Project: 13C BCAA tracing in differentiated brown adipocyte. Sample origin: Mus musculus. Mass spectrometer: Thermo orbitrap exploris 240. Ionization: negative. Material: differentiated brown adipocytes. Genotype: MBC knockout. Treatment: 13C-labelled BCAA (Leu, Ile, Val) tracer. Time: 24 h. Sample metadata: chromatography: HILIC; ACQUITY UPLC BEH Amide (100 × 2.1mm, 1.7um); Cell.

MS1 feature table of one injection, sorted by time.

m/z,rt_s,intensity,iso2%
418.9127,125,7.1e4,-
183.0874,126,9.7e5,-
153.0655,126,5.9e5,-
72.9931,126,5.4e5,-
99.0088,126,5.2e5,-
276.0297,126,5.1e5,-
151.0572,126,4.4e5,-
347.2799,126,3.1e5,-
259.9995,126,2.9e5,-
414.8869,126,2.5e5,-
151.0665,126,2.3e5,-
161.0456,126,2.1e5,-
202.0691,126,2.0e5,-
151.0540,126,1.6e5,-
149.0246,126,1.4e5,-
241.2175,126,1.3e5,-
294.1197,126,1.3e5,-
113.9912,126,1.2e5,-
370.9537,126,1.1e5,-
430.8610,126,1.1e5,-
233.0668,126,1.1e5,-
111.0313,126,8.8e4,-
212.0314,126,7.6e4,-
327.0576,126,7.4e4,-
108.0536,126,6.7e4,-
151.0644,127,4.3e5,-
336.9645,127,3.0e5,-
175.0248,127,2.3e5,-
170.0459,127,1.3e5,-
133.9959,127,1.2e5,-
496.8904,127,1.0e5,-
108.0217,127,9.4e4,-
201.0671,127,9.0e4,-
194.0492,127,7.9e4,-
134.9932,127,7.5e4,-
130.0874,127,6.8e4,-
396.9307,128,4.0e5,13
226.0433,128,3.0e5,-
284.2678,128,2.9e5,-
307.0469,128,2.7e5,-
